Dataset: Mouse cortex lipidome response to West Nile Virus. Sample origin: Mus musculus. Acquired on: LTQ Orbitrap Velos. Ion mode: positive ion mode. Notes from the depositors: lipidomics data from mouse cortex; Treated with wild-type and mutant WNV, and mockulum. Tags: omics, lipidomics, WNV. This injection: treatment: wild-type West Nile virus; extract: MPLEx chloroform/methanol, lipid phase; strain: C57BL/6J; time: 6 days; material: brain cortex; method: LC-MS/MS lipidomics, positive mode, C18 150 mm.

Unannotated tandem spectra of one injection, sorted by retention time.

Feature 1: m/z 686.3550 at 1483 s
<x>342.015 401.263 405.191 496.276 612.486 626.631 630.276 642.449 667.518 668.874</x>
<I>434 677 448 970 458 385 835 545 537 999</I>

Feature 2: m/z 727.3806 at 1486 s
<x>183.992 389.148 536.412 585.652 606.618 628.547 629.467 668.436 695.507 709.678</x>
<I>999 124 160 102 141 853 217 137 107 280</I>

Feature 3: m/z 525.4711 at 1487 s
<x>184.065 435.398 467.418 469.112 470.152 493.517 507.453</x>
<I>36 999 36 260 46 88 203</I>

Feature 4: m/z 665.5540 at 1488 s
<x>314.125 326.838 341.270 541.620 553.729 593.521 603.918 608.293 647.704 648.344</x>
<I>736 487 498 554 562 417 597 999 550 714</I>

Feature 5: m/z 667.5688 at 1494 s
<x>247.030 253.235 310.340 327.142 345.269 539.311 550.039 623.496 649.404 650.286</x>
<I>349 279 453 203 235 231 418 758 249 999</I>

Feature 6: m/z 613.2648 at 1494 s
<x>181.026 189.031 227.046 245.093 283.109 313.120 369.182 501.143 557.206 613.268</x>
<I>125 56 58 92 138 999 353 82 659 255</I>

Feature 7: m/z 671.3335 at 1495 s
<x>181.026 314.123 369.182 370.185 371.188 558.209 559.211 614.271 615.274 671.337</x>
<I>180 197 388 626 513 275 478 278 999 494</I>

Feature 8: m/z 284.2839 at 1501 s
<x>214.237 248.233 249.201 266.226 267.195</x>
<I>32 94 497 170 999</I>

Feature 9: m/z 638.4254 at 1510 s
<x>337.023 353.187 354.190 393.085 394.089 525.177 526.179 581.235 582.239 582.310</x>
<I>76 185 213 143 94 132 393 138 999 107</I>

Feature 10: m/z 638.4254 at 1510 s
<x>354.252 526.239 581.305 582.230 583.209</x>
<I>41 64 127 999 38</I>

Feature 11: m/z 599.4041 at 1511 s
<x>219.173 220.177 221.180 313.270 344.199 599.406</x>
<I>939 999 382 32 81 115</I>

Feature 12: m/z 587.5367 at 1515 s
<x>275.164 357.239 392.322 489.436 513.544 527.603 531.294 545.342 569.383 570.628</x>
<I>173 173 752 422 207 242 999 564 254 736</I>

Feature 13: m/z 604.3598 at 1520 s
<x>165.939 167.005 220.188 241.192 242.204 265.252 384.170 385.189 386.189 586.528</x>
<I>432 142 51 69 49 64 627 999 253 43</I>

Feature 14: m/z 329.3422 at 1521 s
<x>98.984 145.818 184.205 185.210 192.210 200.864 255.118 275.931</x>
<I>157 104 999 257 114 106 124 98</I>

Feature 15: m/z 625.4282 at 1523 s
<x>195.105 195.941 215.228 219.173 282.281 405.089 406.168 493.826 530.092 557.247</x>
<I>253 296 307 999 486 273 445 275 257 258</I>

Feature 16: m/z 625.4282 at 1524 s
<x>185.120 207.100 231.200 339.214 359.206 406.257 407.293 466.374 568.132 589.550</x>
<I>289 214 220 926 852 999 509 210 208 228</I>

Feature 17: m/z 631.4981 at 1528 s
<x>194.115 206.115 220.130 236.125 248.126 249.129 318.240 320.256 334.235 631.501</x>
<I>65 223 150 81 37 34 56 47 53 999</I>

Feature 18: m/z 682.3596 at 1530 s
<x>353.188 525.179 581.240 637.301</x>
<I>63 187 999 458</I>

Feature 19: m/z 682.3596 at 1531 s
<x>341.193 510.479 539.606 561.464 562.546 600.632 609.722 612.361 626.788 664.455</x>
<I>383 860 330 585 470 359 273 386 423 999</I>

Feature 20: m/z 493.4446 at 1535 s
<x>177.087 216.952 299.237 321.178 377.245 405.329 408.174 421.410 458.687 475.424</x>
<I>66 67 89 156 81 173 76 999 69 308</I>

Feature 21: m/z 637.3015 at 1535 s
<x>301.211 393.085 525.179 581.241 637.302</x>
<I>98 80 286 999 213</I>

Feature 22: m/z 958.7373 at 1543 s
<x>311.297 490.472 629.488 661.530 680.490 871.590 873.619 940.547 941.623 958.745</x>
<I>370 159 140 388 156 386 157 350 999 652</I>

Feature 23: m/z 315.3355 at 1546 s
<x>95.085 106.856 122.923 159.116 160.165 173.133 187.111 197.120 257.887 269.191</x>
<I>464 411 354 532 336 395 999 355 417 331</I>

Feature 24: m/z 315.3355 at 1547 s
<x>158.892 187.167 189.065 197.100 255.308 257.227 271.197 283.276 297.277 299.041</x>
<I>141 136 117 186 239 143 186 143 999 123</I>

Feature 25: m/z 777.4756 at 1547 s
<x>135.080 184.072 191.142 515.078 628.038 654.100 666.179 676.223 681.609 729.228</x>
<I>124 107 999 67 66 68 64 74 70 66</I>

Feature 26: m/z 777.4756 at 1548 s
<x>377.237 636.471 640.373 658.652 679.469 696.423 716.206 717.442 759.490 777.487</x>
<I>51 49 121 49 104 999 62 51 200 468</I>

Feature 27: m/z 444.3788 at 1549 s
<x>314.277 360.177 381.337 382.075 384.235 399.287 400.211 408.459 426.350 427.373</x>
<I>68 119 563 81 71 999 105 110 199 204</I>

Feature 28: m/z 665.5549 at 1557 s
<x>469.176 491.543 507.567 508.465 525.331 542.387 595.355 609.277 610.268 647.552</x>
<I>73 66 50 70 275 81 72 999 165 83</I>

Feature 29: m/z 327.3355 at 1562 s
<x>109.143 251.058 267.150 268.330 271.289 281.220 282.266 299.279 309.376 310.351</x>
<I>123 999 130 193 92 767 148 88 595 138</I>

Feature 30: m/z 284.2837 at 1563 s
<x>151.113 157.100 164.190 171.177 247.192 248.196 249.190 265.313 266.245 267.216</x>
<I>31 32 33 33 89 500 505 36 977 999</I>

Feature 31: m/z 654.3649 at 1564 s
<x>202.139 270.122 339.236 397.103 398.223 553.300 577.461 592.434 594.357 595.317</x>
<I>441 556 453 438 999 690 495 467 448 656</I>

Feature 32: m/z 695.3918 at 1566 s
<x>115.075 117.091 275.200 292.225 353.186 525.215 581.277 637.340 695.394</x>
<I>36 53 67 118 167 37 350 999 134</I>

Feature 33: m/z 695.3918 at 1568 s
<x>311.262 339.421 438.319 506.338 634.567 637.506 638.513 639.627 653.487 677.586</x>
<I>41 52 141 110 42 999 52 75 48 69</I>

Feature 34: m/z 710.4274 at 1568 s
<x>353.186 525.217 581.277 637.340 710.427</x>
<I>239 54 437 999 119</I>

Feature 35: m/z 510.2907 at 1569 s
<x>167.979 449.239 467.249 510.291</x>
<I>449 999 45 600</I>

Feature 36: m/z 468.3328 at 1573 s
<x>294.315 295.318 296.322 312.325 313.329 314.332 393.294 394.297 450.324 468.334</x>
<I>579 350 999 267 211 639 38 212 740 895</I>

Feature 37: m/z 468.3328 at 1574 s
<x>312.309 313.319 314.328 425.336 448.355 449.384 450.346</x>
<I>66 89 156 57 38 217 999</I>

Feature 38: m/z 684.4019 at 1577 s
<x>355.065 429.151 543.406 628.485 638.394 639.377 666.297</x>
<I>30 116 186 33 145 999 46</I>

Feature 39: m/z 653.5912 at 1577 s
<x>280.276 298.205 316.245 510.349 568.264 577.760 595.586 635.456</x>
<I>162 256 999 40 62 33 279 37</I>

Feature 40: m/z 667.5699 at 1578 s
<x>264.201 304.240 415.247 447.038 465.434 535.552 575.296 610.655 611.422 650.511</x>
<I>678 495 815 614 623 655 601 824 475 999</I>

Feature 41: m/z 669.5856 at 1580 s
<x>385.350 546.684 571.694 575.326 595.684 610.871 612.607 613.419 626.850 651.538</x>
<I>68 111 152 85 92 182 64 999 230 377</I>

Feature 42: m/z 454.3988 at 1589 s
<x>270.173 391.311 398.181 408.369 409.401 411.499 412.283 420.346 436.348 437.467</x>
<I>116 366 186 129 291 125 160 124 999 962</I>

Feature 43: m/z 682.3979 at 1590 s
<x>353.187 377.242 378.245 525.220 581.281 637.342</x>
<I>328 86 36 44 376 999</I>

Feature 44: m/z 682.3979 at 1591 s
<x>342.360 377.239 378.345 597.552 637.489 655.174 663.587 664.413 672.018 673.901</x>
<I>180 788 301 185 999 209 250 177 157 436</I>

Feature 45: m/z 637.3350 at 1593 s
<x>147.116 165.031 337.023 353.187 393.085 449.148 469.116 525.174 581.231 581.305</x>
<I>135 168 260 830 999 141 144 430 791 251</I>

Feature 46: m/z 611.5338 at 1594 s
<x>149.045 221.084 239.095 285.009 286.009 299.061 300.061 355.069 356.069 566.250</x>
<I>230 311 131 251 232 168 154 563 999 446</I>

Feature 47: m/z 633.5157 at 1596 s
<x>135.082 249.310 265.207 293.329 341.369 403.237 559.647 575.419 612.312 615.654</x>
<I>446 232 917 999 250 213 277 192 188 352</I>

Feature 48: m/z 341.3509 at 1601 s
<x>123.119 181.187 187.035 269.305 285.246 300.788 309.250 313.180 323.285 325.111</x>
<I>293 216 345 408 999 228 261 200 983 415</I>

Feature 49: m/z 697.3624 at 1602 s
<x>323.330 556.547 577.572 599.578 637.315 638.320 639.560 654.455 679.533 680.436</x>
<I>35 38 58 546 999 225 74 51 79 39</I>

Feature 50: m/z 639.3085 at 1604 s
<x>147.117 148.120 260.992 337.023 338.027 339.028 393.086 394.089 395.091 639.312</x>
<I>114 64 56 160 126 69 258 325 175 999</I>

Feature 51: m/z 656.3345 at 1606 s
<x>638.315 639.419</x>
<I>75 999</I>

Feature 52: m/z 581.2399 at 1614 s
<x>393.087 469.266 525.190 526.271</x>
<I>40 34 999 67</I>

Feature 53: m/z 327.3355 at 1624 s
<x>174.989 227.211 251.046 253.212 255.314 263.247 267.031 271.271 281.314 309.245</x>
<I>88 87 999 199 111 113 116 130 509 333</I>

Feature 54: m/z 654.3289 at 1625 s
<x>228.278 359.986 491.462 538.735 570.168 589.291 599.287 616.685 637.699 638.687</x>
<I>146 154 186 175 201 184 999 147 235 342</I>

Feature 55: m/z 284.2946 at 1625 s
<x>178.169 199.154 213.240 247.211 248.179 249.186 265.258 266.228 267.201</x>
<I>34 30 33 47 536 190 35 999 396</I>

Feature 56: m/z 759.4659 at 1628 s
<x>217.069 219.059 468.188 524.264 605.647 630.142 686.259 701.512 741.547 742.489</x>
<I>129 228 303 999 115 781 165 43 105 114</I>

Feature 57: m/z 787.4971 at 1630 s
<x>184.012 312.335 524.365 549.482 646.493 689.550 727.652 759.629 769.538 770.667</x>
<I>293 310 436 345 304 201 248 163 588 999</I>

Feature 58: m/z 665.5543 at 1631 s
<x>345.199 411.098 437.109 505.324 533.512 535.259 580.173 609.327 647.573 648.416</x>
<I>108 98 95 238 178 107 305 999 130 277</I>

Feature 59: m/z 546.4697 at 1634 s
<x>483.403 501.427 528.261 529.477</x>
<I>999 693 32 97</I>

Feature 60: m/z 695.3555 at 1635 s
<x>244.001 461.001 584.209 597.502 623.639 637.297 650.198 658.700 676.945 677.783</x>
<I>277 851 288 999 434 292 574 296 516 473</I>
